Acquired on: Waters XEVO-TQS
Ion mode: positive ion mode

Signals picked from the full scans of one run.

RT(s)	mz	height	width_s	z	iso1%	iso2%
205	83.284	2.1e6	10	-	-	-
207	59.139	3.8e7	16	-	-	-
207	59.331	3.5e7	16	-	-	-
207	60.164	2.6e7	14	-	-	-
207	59.715	2.4e7	14	-	-	-
207	59.395	2.3e7	14	-	-	-
207	145.469	1.7e7	16	-	-	-
207	55.681	8.0e6	14	-	-	-
207	58.434	7.7e6	20	-	-	-
207	55.745	7.4e6	16	-	-	-
207	60.420	7.3e6	14	-	-	-
207	145.533	6.1e6	18	-	-	-
207	55.616	5.5e6	14	-	-	-
207	240.181	5.3e6	14	-	-	-
207	240.245	4.4e6	20	-	-	-
207	240.053	4.1e6	27	-	-	-
207	240.437	4.0e6	14	-	-	-
207	240.565	3.8e6	16	-	-	-
207	222.059	3.8e6	10	-	-	-
207	240.501	3.6e6	10	-	-	-
207	239.989	3.6e6	8	-	-	-
207	58.306	3.5e6	10	-	-	-
207	222.379	3.5e6	10	-	-	-
207	61.124	3.5e6	37	-	-	-
207	60.868	3.5e6	10	-	-	-
207	83.028	3.4e6	16	-	-	-
207	240.309	3.3e6	16	-	-	-
207	337.511	3.3e6	18	-	-	-
207	239.925	3.2e6	12	-	-	-
207	453.147	2.9e6	35	-	-	-
207	303.703	2.3e6	18	-	-	-
207	280.459	2.0e6	22	-	-	-
209	147.454	1.1e7	16	-	-	-
209	240.117	4.0e6	10	-	-	-
209	189.272	3.3e6	114	-	-	-
209	199.518	3.2e6	16	-	-	-
209	163.464	3.2e6	43	-	-	-
209	239.861	3.1e6	16	-	-	-
209	187.927	2.4e6	16	-	-	-
209	227.630	2.1e6	16	-	-	-
211	239.797	3.1e6	16	-	-	-
213	140.154	1.1e7	14	-	-	-
213	139.898	9.0e6	12	-	-	-
213	139.642	8.0e6	18	-	-	-
213	139.513	7.7e6	12	-	-	-
213	139.706	7.7e6	14	-	-	-
213	279.946	3.1e6	12	-	-	-
213	149.632	2.4e6	29	-	-	-
215	140.026	1.0e7	14	-	-	-
215	139.834	9.5e6	10	-	-	-
215	139.577	9.1e6	14	-	-	-
215	139.962	8.3e6	14	-	-	-
215	140.090	8.2e6	14	-	-	-
215	139.770	7.7e6	14	-	-	-
215	140.282	6.1e6	20	-	-	-
215	140.346	5.1e6	18	-	-	-
215	199.902	2.8e6	14	-	-	-
217	199.774	2.6e6	10	-	-	-
217	280.331	2.3e6	14	-	-	-
219	182.356	3.5e6	24	-	-	-
221	337.383	3.4e6	27	-	-	-
221	280.395	3.3e6	18	-	-	-
221	188.247	2.8e6	31	-	-	-
221	188.760	2.8e6	29	-	-	-
221	284.749	1.9e6	33	-	-	-
223	60.164	2.6e7	16	-	-	-
223	180.307	6.3e6	14	-	-	-
223	55.745	6.1e6	18	-	-	-
223	55.552	5.1e6	12	-	-	-
223	221.931	4.7e6	10	-	-	-
223	83.284	4.3e6	10	-	-	-
223	82.900	3.8e6	10	-	-	-
223	60.676	3.5e6	57	-	-	-
223	55.488	3.2e6	18	-	-	-
223	147.711	3.2e6	14	-	-	-
223	129.267	3.1e6	71	-	-	-
223	111.463	3.0e6	10	-	-	-
223	83.412	2.9e6	10	-	-	-
223	158.341	2.6e6	35	-	-	-
223	188.311	2.5e6	67	-	-	-
223	279.818	2.3e6	12	-	-	-
223	280.523	2.3e6	16	-	-	-
223	196.636	1.8e6	8	-	-	-
225	179.218	4.8e7	220	-	-	-
225	180.883	3.8e7	220	-	-	-
225	181.203	3.6e7	220	-	-	-
225	59.139	3.5e7	14	-	-	-
225	178.578	3.1e7	235	-	-	-
225	58.691	2.8e7	14	-	-	-
225	58.627	2.7e7	14	-	-	-
225	59.972	2.6e7	16	-	-	-
225	58.563	2.0e7	14	-	-	-
225	59.651	2.0e7	14	-	-	-
225	59.587	1.9e7	14	-	-	-
225	179.538	1.7e7	16	-	-	-
225	59.523	1.7e7	14	-	-	-
225	145.469	1.4e7	14	-	-	-
225	181.523	1.2e7	14	-	-	-
225	179.602	1.1e7	14	-	-	-
225	181.587	8.9e6	14	-	-	-
225	56.193	7.5e6	14	-	-	-
225	144.316	6.0e6	16	-	-	-
225	146.302	6.0e6	14	-	-	-
225	58.370	4.8e6	12	-	-	-
225	179.730	4.8e6	20	-	-	-
225	60.996	4.1e6	18	-	-	-
225	183.957	3.6e6	20	-	-	-
225	221.675	3.4e6	10	-	-	-
225	83.092	3.4e6	8	-	-	-
225	128.626	3.3e6	16	-	-	-
225	184.533	3.0e6	14	-	-	-
225	61.188	3.0e6	10	-	-	-
225	60.484	3.0e6	12	-	-	-
225	60.868	2.9e6	12	-	-	-
225	73.805	2.9e6	35	-	-	-
225	285.389	2.8e6	31	-	-	-
225	144.060	2.6e6	16	-	-	-
225	144.124	2.6e6	10	-	-	-
225	143.868	2.5e6	16	-	-	-
225	150.464	2.5e6	43	-	-	-
225	227.694	2.3e6	14	-	-	-
225	143.548	2.1e6	14	-	-	-
225	270.469	2.1e6	35	-	-	-
225	124.848	2.0e6	18	-	-	-
227	59.075	3.6e7	14	-	-	-
227	58.883	3.3e7	14	-	-	-
227	59.267	3.0e7	14	-	-	-
227	59.331	2.9e7	14	-	-	-
227	60.100	2.8e7	14	-	-	-
227	59.844	2.5e7	16	-	-	-
227	60.036	2.4e7	16	-	-	-
227	59.779	2.4e7	14	-	-	-
227	59.459	1.5e7	14	-	-	-
227	58.499	1.3e7	14	-	-	-
227	55.873	8.4e6	14	-	-	-
227	60.420	8.4e6	16	-	-	-
227	56.321	7.3e6	14	-	-	-
227	55.809	6.9e6	14	-	-	-
227	55.616	6.8e6	14	-	-	-
227	144.252	5.9e6	14	-	-	-
227	221.995	4.9e6	10	-	-	-
227	222.251	4.3e6	10	-	-	-
227	221.867	4.2e6	10	-	-	-
227	60.804	4.0e6	16	-	-	-
227	83.348	3.8e6	8	-	-	-
227	198.622	3.6e6	94	-	-	-
227	280.138	3.5e6	12	-	-	-
227	82.964	2.9e6	12	-	-	-
227	61.317	2.9e6	10	-	-	-
227	157.765	2.9e6	14	-	-	-
227	221.611	2.9e6	10	-	-	-
227	222.379	2.8e6	10	-	-	-
227	158.021	2.6e6	37	-	-	-
227	61.253	2.6e6	8	-	-	-
227	188.119	2.2e6	31	-	-	-
229	58.819	3.8e7	14	-	-	-
229	59.011	3.6e7	14	-	-	-
229	145.405	2.6e7	16	-	-	-
229	59.395	2.5e7	14	-	-	-
229	59.908	2.4e7	14	-	-	-
229	60.292	1.9e7	16	-	-	-
229	60.356	1.8e7	14	-	-	-
229	55.937	9.4e6	16	-	-	-
229	56.065	8.1e6	16	-	-	-
229	147.454	8.1e6	14	-	-	-
229	145.533	7.8e6	14	-	-	-
229	56.129	7.5e6	14	-	-	-
229	56.001	7.2e6	16	-	-	-
229	56.257	7.1e6	16	-	-	-
229	222.187	5.8e6	10	-	-	-
229	180.115	5.4e6	14	-	-	-
229	222.443	4.7e6	12	-	-	-
229	58.306	4.3e6	10	-	-	-
229	178.257	4.2e6	12	-	-	-
229	128.562	3.9e6	14	-	-	-
229	285.325	3.9e6	39	-	-	-
229	222.507	3.7e6	10	-	-	-
229	149.696	3.7e6	75	-	-	-
229	144.188	3.6e6	12	-	-	-
229	82.836	3.4e6	29	-	-	-
229	177.809	3.2e6	29	-	-	-
229	125.040	3.2e6	27	-	-	-
229	200.158	2.7e6	31	-	-	-
229	164.425	2.6e6	16	-	-	-
229	204.961	2.4e6	14	-	-	-
229	284.877	2.3e6	22	-	-	-
229	188.696	2.1e6	20	-	-	-
229	188.440	2.0e6	20	-	-	-
231	150.400	3.1e6	55	-	-	-
231	176.913	2.7e6	20	-	-	-
233	199.774	2.9e6	29	-	-	-
236	139.834	1.1e7	12	-	-	-
236	139.962	8.6e6	14	-	-	-
236	139.898	8.5e6	12	-	-	-
236	139.513	7.2e6	10	-	-	-
236	139.577	6.4e6	12	-	-	-
236	200.094	2.5e6	12	-	-	-
236	199.838	2.2e6	10	-	-	-
238	140.090	8.8e6	12	-	-	-
238	139.770	8.6e6	12	-	-	-
